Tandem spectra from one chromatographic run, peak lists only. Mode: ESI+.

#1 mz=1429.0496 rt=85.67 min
99.0810: 413
115.0756: 854
117.0913: 1000
149.0449: 202
150.1124: 238
157.1225: 138
167.0554: 649
175.1327: 121
221.0842: 125
225.0427: 620
226.0434: 181
239.0948: 679
240.0955: 180
285.0090: 418
286.0095: 137
287.0069: 116
299.0614: 757
300.0617: 313
301.0587: 237
344.9750: 142
355.0695: 128
359.0278: 351
360.0280: 197
361.0262: 161
1425.9852: 307
1426.4879: 483
1426.9916: 356
1427.4944: 195

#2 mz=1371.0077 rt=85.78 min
95.0859: 85
97.0653: 294
99.0809: 442
101.0965: 57
113.0598: 79
115.0757: 728
117.0913: 1000
118.0945: 66
149.0449: 65
150.1125: 183
157.1223: 116
167.0554: 218
175.1333: 89
225.0426: 211
239.0949: 115
268.9791: 63
285.0090: 297
286.0090: 96
287.0070: 59
299.0617: 265
300.0623: 102
355.0695: 65
359.0282: 175
360.0301: 79
1367.9673: 257
1368.4474: 395
1368.9497: 377
1369.4589: 126

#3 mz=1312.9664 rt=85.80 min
91.0583: 90
95.0861: 105
97.0653: 346
97.1018: 44
99.0810: 487
101.0966: 92
109.1016: 58
113.0599: 90
115.0757: 786
116.0789: 44
117.0913: 1000
118.0947: 79
123.1172: 47
130.1591: 38
150.1125: 168
157.1225: 104
167.0555: 146
175.1328: 93
225.0429: 126
239.0947: 100
285.0091: 91
299.0616: 163
300.0625: 51
359.0288: 93
1309.9291: 246
1310.4240: 375
1310.9193: 296
1311.4103: 111

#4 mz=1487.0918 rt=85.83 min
115.0757: 927
117.0913: 1000
149.0449: 188
150.1125: 367
167.0554: 762
168.0551: 151
225.0428: 714
226.0433: 176
227.0215: 139
227.0404: 124
239.0948: 578
240.0955: 198
241.0919: 158
285.0087: 503
286.0092: 165
287.0072: 130
299.0615: 818
300.0620: 325
301.0595: 271
305.9087: 138
344.9747: 180
359.0282: 440
360.0280: 199
361.0261: 168
1484.0269: 217
1484.5278: 379
1485.0284: 213
1485.5306: 123

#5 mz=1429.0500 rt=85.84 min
99.0809: 431
115.0757: 778
117.0912: 901
149.0447: 275
150.1123: 163
167.0554: 1000
168.0556: 175
221.0846: 169
225.0427: 868
226.0435: 219
227.0403: 140
239.0946: 918
240.0956: 255
241.0916: 216
285.0087: 566
286.0093: 190
299.0613: 992
300.0615: 393
301.0589: 301
344.9743: 255
355.0694: 146
359.0281: 557
360.0285: 251
361.0261: 209
1425.9828: 201
1426.4855: 381
1426.9893: 234
1427.5137: 151

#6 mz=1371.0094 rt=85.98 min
95.0861: 71
97.0653: 320
99.0809: 448
101.0965: 67
113.0600: 87
115.0757: 868
117.0913: 1000
149.0450: 62
150.1123: 172
157.1223: 109
167.0555: 252
175.1328: 119
225.0427: 233
239.0947: 166
268.9775: 64
285.0092: 278
286.0099: 63
299.0614: 287
300.0620: 94
301.0591: 55
344.9751: 55
355.0691: 70
359.0285: 192
360.0286: 65
1367.9526: 223
1368.4562: 391
1368.9586: 271
1369.4612: 140

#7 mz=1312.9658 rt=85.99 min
91.0582: 123
95.0861: 91
97.0653: 343
99.0809: 523
101.0601: 45
101.0965: 103
109.1015: 43
113.0601: 111
115.0757: 790
117.0913: 1000
118.0944: 64
133.0857: 46
149.0446: 46
150.1125: 169
157.1224: 118
167.0555: 218
175.1330: 96
225.0429: 180
239.0945: 151
285.0094: 128
299.0613: 213
300.0617: 45
355.0699: 52
359.0282: 100
1309.9281: 214
1310.4205: 300
1310.9177: 215
1311.4155: 105

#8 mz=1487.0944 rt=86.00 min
115.0756: 933
117.0912: 1000
149.0447: 169
150.1124: 267
167.0554: 728
168.0556: 118
175.1328: 124
225.0427: 658
226.0431: 182
239.0946: 560
240.0952: 193
241.0916: 145
283.0278: 115
285.0084: 412
286.0089: 170
287.0063: 118
299.0613: 750
300.0618: 329
301.0593: 250
305.9086: 140
344.9738: 163
359.0276: 433
360.0284: 164
361.0261: 149
1484.0261: 228
1484.5304: 355
1485.0292: 291
1485.5306: 164

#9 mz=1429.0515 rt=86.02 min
99.0809: 462
115.0756: 925
117.0912: 1000
149.0448: 236
150.1125: 188
157.1224: 138
167.0554: 796
168.0556: 130
221.0841: 141
225.0427: 685
226.0430: 204
239.0946: 718
240.0955: 212
241.0916: 153
285.0085: 433
286.0086: 147
299.0614: 848
300.0619: 309
301.0594: 268
344.9742: 185
355.0699: 149
359.0280: 439
360.0284: 207
361.0255: 228
1425.9834: 263
1426.4874: 460
1426.9897: 342
1427.4958: 207

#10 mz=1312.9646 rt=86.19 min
91.0582: 95
95.0861: 80
97.0653: 336
99.0809: 515
101.0601: 46
101.0966: 82
109.1014: 45
113.0600: 104
115.0756: 819
116.0793: 41
117.0912: 1000
118.0948: 55
132.1016: 43
133.0861: 43
150.1125: 255
157.1221: 122
167.0554: 172
175.1330: 111
225.0426: 182
239.0945: 135
285.0090: 103
299.0615: 175
300.0612: 40
359.0284: 107
1309.9282: 280
1310.4203: 476
1310.9163: 306
1311.4088: 158

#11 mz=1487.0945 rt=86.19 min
115.0756: 989
117.0912: 1000
149.0446: 136
150.1124: 359
157.1221: 124
167.0554: 596
168.0554: 106
175.1330: 131
225.0427: 491
226.0431: 147
239.0946: 492
240.0956: 133
241.0918: 105
285.0086: 325
286.0086: 107
287.0074: 100
299.0613: 609
300.0619: 276
301.0595: 205
305.9088: 149
344.9731: 119
359.0279: 291
360.0291: 133
361.0249: 132
1484.0267: 271
1484.5273: 423
1485.0323: 263
1485.5281: 170

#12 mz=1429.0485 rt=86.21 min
99.0809: 451
115.0757: 872
117.0913: 1000
149.0449: 215
150.1124: 180
157.1223: 151
167.0554: 721
168.0556: 125
175.1328: 133
221.0841: 127
225.0428: 648
226.0431: 167
239.0946: 741
240.0953: 214
241.0917: 150
285.0085: 413
286.0092: 150
287.0073: 119
299.0613: 792
300.0620: 320
301.0592: 212
344.9738: 158
359.0279: 447
360.0283: 196
361.0258: 169
1425.9854: 236
1426.4858: 417
1426.9913: 284

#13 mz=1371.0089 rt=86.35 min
95.0860: 101
97.0653: 331
99.0810: 487
101.0967: 90
113.0600: 90
115.0757: 837
116.0790: 62
117.0913: 1000
149.0449: 73
150.1125: 129
157.1225: 103
167.0555: 281
175.1328: 103
225.0428: 253
239.0947: 167
285.0093: 308
286.0089: 78
299.0616: 388
300.0616: 114
301.0596: 63
355.0697: 81
359.0279: 230
360.0285: 94
361.0259: 68
1367.9464: 243
1368.4474: 345
1368.9517: 342
1369.4613: 139

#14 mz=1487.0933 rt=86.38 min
113.0601: 120
115.0757: 883
117.0913: 1000
149.0447: 157
150.1125: 254
157.1223: 121
167.0555: 670
168.0557: 125
175.1329: 105
225.0428: 572
226.0434: 133
227.0207: 121
227.0404: 98
239.0947: 516
240.0950: 173
241.0925: 131
285.0088: 444
286.0101: 139
287.0065: 137
299.0615: 723
300.0622: 255
301.0592: 215
305.9094: 102
344.9745: 132
359.0283: 378
360.0278: 147
361.0260: 151
418.9942: 98

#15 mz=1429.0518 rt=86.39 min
99.0809: 477
115.0757: 865
117.0913: 1000
149.0448: 289
150.1125: 234
157.1222: 130
167.0554: 863
168.0556: 142
221.0840: 139
225.0427: 773
226.0437: 183
239.0948: 888
240.0955: 242
241.0923: 156
285.0087: 513
286.0093: 169
287.0063: 127
299.0613: 939
300.0620: 344
301.0591: 293
344.9742: 175
355.0698: 138
359.0278: 506
360.0287: 206
361.0253: 227
1425.9856: 271
1426.4877: 482
1426.9908: 312

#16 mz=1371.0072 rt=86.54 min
95.0861: 62
97.0653: 311
99.0809: 429
101.0967: 79
109.1017: 50
113.0600: 78
115.0757: 797
117.0913: 1000
118.0946: 53
150.1124: 184
157.1223: 118
167.0555: 206
175.1328: 93
225.0427: 190
226.0430: 63
239.0948: 136
268.9772: 49
285.0091: 244
286.0089: 65
299.0614: 277
300.0626: 83
355.0697: 76
359.0282: 174
360.0277: 76
1367.9470: 297
1368.4473: 501
1368.9507: 343
1369.4545: 156

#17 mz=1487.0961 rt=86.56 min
115.0756: 909
117.0912: 1000
149.0447: 196
150.1124: 304
157.1225: 143
167.0554: 838
168.0556: 155
225.0428: 725
226.0433: 191
227.0412: 130
239.0948: 709
240.0956: 204
241.0918: 176
285.0084: 522
286.0092: 176
287.0072: 128
299.0614: 918
300.0619: 381
301.0592: 259
303.0202: 133
344.9733: 150
355.0702: 134
359.0277: 453
360.0281: 190
361.0257: 189
1484.0311: 201
1484.5328: 290
1485.0342: 243

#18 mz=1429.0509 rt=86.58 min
99.0809: 484
115.0757: 939
117.0913: 968
149.0448: 263
150.1123: 183
167.0555: 906
221.0839: 174
225.0427: 801
226.0430: 218
227.0409: 148
239.0947: 913
240.0952: 265
241.0924: 180
285.0089: 566
286.0095: 175
287.0066: 161
299.0614: 1000
300.0617: 413
301.0589: 314
344.9741: 185
355.0686: 142
359.0281: 501
360.0289: 240
361.0268: 248
1425.9856: 310
1426.4871: 464
1426.9901: 333
1427.4933: 144

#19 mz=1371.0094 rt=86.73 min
95.0859: 77
97.0653: 322
99.0809: 473
101.0966: 80
113.0601: 70
115.0757: 819
117.0913: 1000
118.0945: 53
150.1124: 164
157.1221: 136
167.0555: 234
175.1328: 110
225.0429: 222
239.0944: 140
268.9773: 48
285.0090: 229
286.0102: 74
299.0614: 278
300.0620: 95
344.9718: 49
355.0698: 63
359.0280: 195
360.0285: 54
361.0253: 61
1367.9680: 216
1368.4626: 365
1368.9619: 258
1369.4542: 131

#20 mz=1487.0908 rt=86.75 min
115.0757: 844
117.0913: 1000
132.1020: 80
149.0446: 99
150.1124: 351
157.1223: 119
167.0554: 381
175.1328: 109
225.0426: 343
226.0428: 102
239.0948: 323
240.0957: 94
241.0925: 77
285.0082: 266
286.0088: 82
299.0614: 407
300.0619: 146
301.0591: 119
305.9091: 195
323.9198: 125
344.9721: 76
359.0277: 179
360.0283: 94
361.9349: 98
1484.0266: 303
1484.5293: 445
1485.0309: 349
1485.5310: 160

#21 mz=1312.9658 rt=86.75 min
91.0583: 65
95.0861: 61
97.0652: 348
99.0809: 474
101.0965: 88
109.1016: 53
113.0599: 78
115.0756: 772
116.0789: 66
117.0912: 1000
118.0944: 63
123.1168: 41
132.1018: 73
150.1124: 212
157.1223: 97
159.1378: 39
167.0554: 139
175.1329: 88
225.0427: 120
239.0951: 110
285.0079: 79
299.0611: 136
300.0624: 35
359.0278: 68
1309.9304: 258
1310.4194: 487
1310.9182: 328
1311.4176: 163

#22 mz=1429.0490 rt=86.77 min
99.0809: 432
115.0756: 863
117.0912: 998
149.0448: 281
150.1125: 216
167.0554: 968
168.0554: 154
221.0842: 185
225.0428: 833
226.0429: 227
227.0404: 142
239.0947: 897
240.0953: 267
241.0918: 186
285.0088: 511
286.0086: 146
287.0070: 152
299.0613: 1000
300.0620: 380
301.0594: 294
344.9741: 195
359.0280: 532
360.0283: 242
361.0261: 221
1425.9829: 263
1426.4872: 465
1426.9899: 343
1427.5068: 145

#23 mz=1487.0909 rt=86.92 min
115.0756: 910
117.0912: 1000
149.0447: 156
150.1124: 394
157.1222: 119
167.0553: 699
168.0557: 121
175.1327: 120
225.0426: 554
226.0434: 179
239.0947: 553
240.0954: 188
241.0914: 157
285.0085: 426
286.0085: 138
299.0613: 688
300.0618: 284
301.0588: 251
305.9091: 174
323.9199: 124
344.9723: 130
359.0275: 346
360.0279: 149
361.0251: 140
1484.0264: 288
1484.5294: 493
1485.0308: 439
1485.5294: 158

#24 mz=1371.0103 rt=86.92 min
95.0860: 73
97.0653: 331
99.0809: 459
101.0966: 61
113.0600: 86
115.0756: 820
116.0791: 55
117.0912: 1000
149.0445: 63
150.1124: 219
157.1223: 123
167.0554: 249
175.1328: 107
225.0428: 230
239.0947: 168
268.9774: 61
285.0088: 266
286.0089: 76
299.0614: 306
300.0629: 90
303.0201: 54
355.0690: 72
359.0280: 198
360.0280: 79
1367.9515: 315
1368.4562: 518
1368.9568: 347
1369.4606: 196

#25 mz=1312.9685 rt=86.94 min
91.0583: 62
95.0860: 81
97.0653: 343
99.0809: 483
101.0602: 32
101.0966: 89
109.1016: 52
113.0599: 70
115.0757: 793
116.0787: 47
117.0913: 1000
118.0946: 60
123.1169: 39
132.1018: 46
149.0449: 35
150.1125: 249
157.1222: 115
167.0557: 97
175.1330: 96
225.0427: 112
239.0952: 64
285.0087: 63
299.0614: 126
359.0281: 60
1309.9247: 330
1310.4203: 535
1310.9180: 373
1311.4131: 167

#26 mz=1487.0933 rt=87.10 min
115.0757: 932
117.0913: 1000
149.0446: 146
150.1124: 241
157.1226: 139
167.0554: 575
168.0555: 112
169.0521: 91
175.1330: 124
225.0427: 488
226.0432: 109
227.0213: 107
227.0405: 95
239.0949: 468
240.0959: 125
241.0918: 121
285.0086: 360
286.0094: 125
287.0070: 88
299.0614: 539
300.0621: 232
301.0591: 188
305.9091: 94
344.9733: 94
359.0279: 311
360.0280: 131
361.0261: 103
1485.5366: 81

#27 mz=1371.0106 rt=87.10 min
95.0862: 83
97.0653: 350
99.0809: 508
101.0965: 70
109.1017: 75
113.0601: 101
115.0757: 861
117.0913: 1000
149.0449: 75
150.1124: 205
157.1222: 134
167.0555: 281
175.1332: 117
225.0429: 249
226.0429: 67
239.0947: 197
268.9776: 66
285.0089: 287
286.0092: 88
299.0614: 392
300.0616: 125
355.0692: 76
359.0279: 220
360.0282: 98
1367.9473: 269
1368.4485: 418
1368.9506: 280
1369.4580: 150

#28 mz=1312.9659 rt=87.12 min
91.0582: 90
95.0860: 104
97.0653: 309
97.1014: 44
99.0809: 535
101.0965: 95
109.1015: 47
113.0601: 75
115.0757: 774
116.0790: 47
117.0913: 1000
118.0944: 55
123.1171: 48
149.0447: 48
150.1125: 183
157.1224: 110
167.0554: 165
175.1327: 105
225.0430: 154
239.0948: 142
285.0094: 115
299.0612: 177
355.0688: 47
359.0276: 107
1309.9288: 269
1310.4199: 419
1310.9131: 306
1311.4073: 156

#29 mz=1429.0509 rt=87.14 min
99.0809: 452
115.0756: 836
117.0912: 924
149.0447: 283
150.1124: 196
167.0554: 919
168.0553: 149
221.0839: 187
225.0427: 773
226.0430: 237
227.0403: 137
239.0947: 855
240.0954: 254
241.0919: 191
285.0086: 508
286.0094: 180
287.0064: 144
299.0614: 1000
300.0617: 381
301.0588: 285
344.9743: 170
359.0278: 543
360.0281: 248
361.0259: 186
1425.9847: 280
1426.4863: 485
1426.9907: 325
1427.4955: 161

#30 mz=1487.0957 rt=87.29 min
115.0756: 938
117.0913: 1000
132.1017: 74
149.0234: 66
149.0445: 84
150.1125: 380
157.1222: 135
167.0554: 400
175.1328: 112
225.0426: 326
226.0428: 99
227.0404: 67
239.0949: 297
240.0960: 90
285.0086: 195
286.0102: 85
299.0614: 389
300.0615: 154
301.0595: 143
305.9091: 131
323.9200: 92
344.9727: 73
359.0271: 197
360.0289: 89
361.0266: 104
361.9346: 99
1485.0618: 78
1485.5475: 117

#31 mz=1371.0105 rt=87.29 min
95.0861: 54
97.0653: 334
99.0809: 484
101.0965: 74
109.1015: 43
113.0599: 62
115.0757: 799
116.0788: 54
117.0913: 1000
118.0945: 66
149.0448: 49
150.1124: 251
157.1220: 97
167.0554: 159
175.1325: 79
225.0426: 149
239.0947: 103
285.0090: 156
286.0097: 47
287.0062: 42
299.0615: 197
300.0620: 75
355.0700: 49
359.0279: 138
360.0298: 54
413.2658: 42
1368.9688: 94
1369.4720: 58

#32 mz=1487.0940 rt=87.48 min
115.0756: 929
117.0912: 1000
149.0448: 190
150.1123: 339
167.0554: 955
168.0560: 145
225.0427: 745
226.0428: 221
239.0946: 716
240.0954: 226
241.0917: 151
285.0087: 555
286.0090: 171
287.0065: 148
299.0614: 983
300.0621: 344
301.0591: 288
305.9094: 173
344.9731: 193
355.0693: 162
359.0280: 471
360.0287: 206
361.0255: 228
418.9948: 143
1484.0264: 293
1484.5294: 433
1485.0328: 318
1485.5167: 145

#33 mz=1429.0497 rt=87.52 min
99.0809: 488
115.0756: 827
117.0913: 972
149.0447: 277
150.1123: 207
167.0553: 902
221.0838: 167
225.0428: 730
226.0431: 206
227.0212: 148
239.0947: 875
240.0957: 252
241.0921: 187
285.0086: 514
286.0089: 152
287.0068: 165
299.0614: 1000
300.0615: 395
301.0593: 334
344.9745: 161
355.0694: 147
359.0279: 469
360.0287: 209
361.0258: 189
1425.9849: 308
1426.4872: 512
1426.9885: 416
1427.4921: 205

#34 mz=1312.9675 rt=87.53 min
91.0584: 45
95.0858: 70
97.0653: 324
97.1016: 32
99.0809: 500
101.0601: 29
101.0965: 79
113.0599: 61
115.0757: 781
116.0792: 55
117.0913: 1000
118.0946: 45
123.1169: 43
130.1588: 34
132.1019: 44
150.1125: 247
157.1225: 116
167.0556: 83
175.1328: 99
225.0431: 108
239.0944: 84
285.0101: 75
299.0611: 126
359.0288: 74
1309.9304: 347
1310.4208: 640
1310.9141: 385
1311.4120: 210

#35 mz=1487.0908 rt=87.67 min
115.0757: 932
117.0913: 1000
149.0448: 180
150.1125: 397
157.1221: 128
167.0555: 805
175.1330: 129
225.0427: 656
226.0433: 222
239.0948: 674
240.0954: 186
241.0924: 149
285.0085: 491
286.0094: 176
299.0614: 845
300.0621: 344
301.0597: 243
305.9092: 186
323.9200: 132
342.9970: 131
344.9731: 164
359.0281: 408
360.0284: 160
361.0258: 162
1484.0269: 337
1484.5316: 459
1485.0306: 365
1485.5302: 138

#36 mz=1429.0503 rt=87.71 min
99.0809: 434
115.0757: 933
117.0913: 1000
149.0448: 243
150.1124: 282
157.1223: 133
167.0554: 783
168.0557: 147
221.0838: 140
225.0428: 673
226.0431: 181
239.0948: 777
240.0956: 243
241.0917: 136
285.0091: 429
286.0095: 162
287.0072: 124
299.0614: 840
300.0621: 324
301.0593: 251
344.9751: 156
359.0281: 422
360.0285: 228
361.0262: 186
1425.9846: 345
1426.4865: 527
1426.9906: 423
1427.4938: 207

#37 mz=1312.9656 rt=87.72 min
91.0583: 113
95.0861: 96
97.0652: 343
99.0809: 490
101.0965: 79
109.1016: 54
113.0602: 86
115.0757: 845
117.0913: 1000
118.0947: 49
123.1168: 48
149.0447: 77
150.1125: 229
157.1222: 117
167.0555: 202
175.1328: 114
221.0844: 43
225.0426: 169
239.0946: 161
285.0092: 123
299.0612: 207
300.0615: 50
355.0687: 43
359.0270: 104
1309.9294: 251
1310.4222: 401
1310.9202: 328
1311.4199: 140

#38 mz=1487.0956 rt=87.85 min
113.0602: 73
115.0757: 907
117.0912: 1000
118.0945: 78
149.0237: 69
149.0444: 79
150.1124: 390
157.1219: 138
167.0553: 330
175.1331: 97
225.0427: 287
226.0424: 70
239.0947: 248
240.0953: 77
285.0088: 177
286.0090: 85
299.0613: 333
300.0621: 123
301.0591: 127
305.9091: 159
323.9194: 90
344.9724: 85
359.0277: 174
360.0280: 70
361.0262: 71
361.9355: 101
1485.0406: 127
1485.5432: 130

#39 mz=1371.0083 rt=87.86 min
95.0861: 105
97.0653: 310
99.0810: 452
101.0965: 77
113.0600: 100
115.0757: 873
117.0913: 1000
149.0449: 79
150.1127: 185
157.1225: 103
167.0555: 324
175.1334: 99
225.0426: 284
239.0947: 203
268.9778: 71
285.0090: 358
286.0099: 123
299.0615: 391
300.0613: 127
301.0583: 81
344.9744: 64
355.0700: 88
359.0278: 289
360.0294: 100
1367.9475: 320
1368.4445: 468
1368.9515: 333
1369.4580: 123

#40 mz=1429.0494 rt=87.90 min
99.0809: 438
115.0756: 851
117.0913: 920
149.0448: 279
150.1125: 194
167.0554: 917
168.0556: 142
221.0841: 154
225.0427: 841
226.0434: 237
227.0213: 137
227.0407: 144
239.0947: 830
240.0954: 257
241.0919: 184
285.0087: 487
286.0091: 163
299.0612: 1000
300.0623: 386
301.0588: 297
344.9730: 148
355.0697: 153
359.0280: 520
360.0281: 258
361.0261: 201
1425.9856: 265
1426.4867: 436
1426.9917: 245

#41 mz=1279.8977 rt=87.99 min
91.0580: 148
99.0809: 78
115.0756: 72
117.0913: 113
150.1125: 78
167.0553: 174
225.0427: 136
239.0945: 157
285.0086: 103
299.0614: 186
300.0620: 77
359.0277: 81
679.4597: 66
737.5021: 84
795.5428: 72
796.5438: 58
853.5856: 80
854.5868: 71
911.6257: 75
912.6289: 88
969.6660: 64
970.6703: 84
1027.7090: 63
1028.7146: 79
1085.7526: 58
1086.7521: 68
1144.7982: 58
1279.9047: 1000

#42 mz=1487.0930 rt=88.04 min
115.0757: 842
117.0913: 1000
149.0447: 173
150.1125: 278
157.1225: 143
167.0554: 753
168.0555: 136
175.1333: 133
225.0428: 643
226.0436: 160
227.0402: 126
239.0948: 599
240.0954: 188
241.0916: 146
285.0090: 470
286.0096: 153
299.0615: 770
300.0621: 289
301.0594: 268
305.9093: 164
344.9741: 163
359.0281: 382
360.0285: 208
361.0268: 138
1484.0245: 177
1484.5321: 303
1485.0317: 313
1485.5292: 125

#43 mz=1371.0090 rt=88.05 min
95.0860: 81
97.0653: 315
99.0809: 475
101.0965: 81
113.0598: 79
115.0757: 797
117.0913: 1000
149.0455: 75
150.1124: 173
157.1222: 124
167.0554: 359
175.1328: 102
225.0427: 297
239.0951: 191
268.9774: 70
285.0092: 340
286.0089: 75
287.0075: 77
299.0614: 363
300.0618: 104
301.0588: 78
355.0686: 79
359.0278: 272
360.0288: 89
1367.9689: 252
1368.4635: 383
1368.9603: 277
1369.4608: 138

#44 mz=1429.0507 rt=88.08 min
99.0809: 475
115.0757: 867
117.0913: 1000
149.0447: 249
150.1124: 296
157.1224: 127
167.0554: 704
175.1329: 118
221.0840: 154
225.0428: 688
226.0430: 165
227.0403: 127
239.0947: 725
240.0953: 207
241.0918: 151
285.0091: 448
299.0614: 812
300.0620: 309
301.0589: 250
344.9734: 149
355.0696: 131
359.0278: 409
360.0285: 190
361.0260: 173
1425.9857: 327
1426.4873: 506
1426.9907: 342
1427.4919: 160

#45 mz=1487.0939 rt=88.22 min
115.0756: 906
117.0912: 951
149.0448: 223
150.1124: 313
157.1221: 148
167.0553: 979
168.0555: 161
225.0427: 783
226.0431: 245
227.0404: 148
239.0947: 762
240.0954: 248
241.0923: 175
283.0286: 139
285.0086: 568
286.0091: 198
287.0070: 153
299.0612: 1000
300.0618: 419
301.0592: 324
305.9090: 164
344.9738: 194
359.0279: 476
360.0289: 258
361.0258: 197
1484.0273: 216
1484.5275: 337
1485.0338: 231

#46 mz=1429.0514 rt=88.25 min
99.0809: 463
115.0756: 878
117.0913: 1000
149.0448: 290
150.1125: 198
167.0554: 921
168.0556: 161
221.0839: 158
225.0428: 837
226.0433: 187
227.0404: 135
239.0947: 952
240.0960: 262
241.0920: 178
285.0086: 552
286.0095: 192
287.0074: 143
299.0614: 946
300.0620: 419
301.0590: 342
344.9741: 196
355.0694: 136
359.0281: 566
360.0285: 236
361.0264: 202
1425.9854: 218
1426.4872: 345
1426.9916: 262

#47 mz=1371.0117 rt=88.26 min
95.0859: 84
97.0653: 329
99.0810: 463
101.0966: 82
113.0600: 91
115.0757: 833
117.0913: 1000
118.0947: 81
149.0448: 79
150.1126: 164
157.1226: 110
167.0554: 303
175.1331: 111
225.0428: 225
226.0439: 60
239.0953: 166
268.9771: 69
285.0092: 290
286.0092: 98
287.0056: 61
299.0614: 317
300.0618: 107
301.0596: 86
344.9740: 61
355.0699: 74
359.0278: 188
360.0282: 71
361.0265: 69

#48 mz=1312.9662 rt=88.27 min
91.0586: 78
95.0860: 101
97.0652: 329
99.0809: 529
101.0966: 86
109.1012: 43
113.0602: 77
115.0756: 873
117.0913: 1000
118.0946: 76
130.1587: 41
132.1018: 39
149.0446: 51
150.1124: 263
157.1223: 96
167.0554: 158
175.1330: 112
225.0423: 171
227.0213: 45
239.0943: 128
285.0096: 94
299.0613: 172
359.0277: 93
360.0272: 41
1309.9248: 287
1310.4210: 410
1310.9149: 299
1311.4158: 111

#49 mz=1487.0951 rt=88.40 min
115.0757: 847
117.0913: 1000
149.0448: 153
150.1126: 313
167.0554: 654
168.0551: 120
175.1333: 109
225.0428: 560
226.0432: 172
227.0212: 109
239.0948: 538
240.0957: 162
241.0916: 120
268.9768: 110
285.0089: 418
286.0084: 158
287.0068: 115
299.0614: 652
300.0623: 283
301.0592: 229
305.9093: 123
344.9738: 118
359.0280: 333
360.0286: 150
361.0261: 145
1484.0312: 155
1484.5306: 286
1485.0308: 210

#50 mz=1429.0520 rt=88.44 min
99.0809: 365
115.0757: 721
117.0913: 816
149.0448: 312
150.1125: 146
167.0555: 947
168.0561: 143
221.0840: 167
225.0428: 866
226.0431: 195
227.0405: 165
239.0948: 892
240.0957: 254
241.0919: 198
285.0086: 476
286.0088: 177
287.0067: 147
299.0614: 1000
300.0621: 368
301.0588: 276
344.9741: 154
355.0695: 160
359.0280: 512
360.0290: 246
361.0251: 209
1425.9845: 261
1426.4872: 319
1426.9901: 250

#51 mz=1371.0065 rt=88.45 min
95.0861: 50
97.0653: 298
99.0809: 460
101.0965: 82
113.0599: 34
115.0757: 780
116.0791: 47
117.0913: 1000
118.0946: 67
132.1021: 38
149.0447: 37
150.1125: 261
157.1224: 117
167.0553: 112
175.1326: 96
225.0424: 115
239.0946: 75
285.0093: 158
286.0098: 35
299.0615: 159
300.0609: 52
359.0282: 105
360.0282: 42
413.2656: 33
1367.9476: 255
1368.4485: 433
1368.9523: 362
1369.4603: 129

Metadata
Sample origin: Theonella swinhoei
Mass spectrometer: Q Exactive
Strain: yellow chemotype
Project: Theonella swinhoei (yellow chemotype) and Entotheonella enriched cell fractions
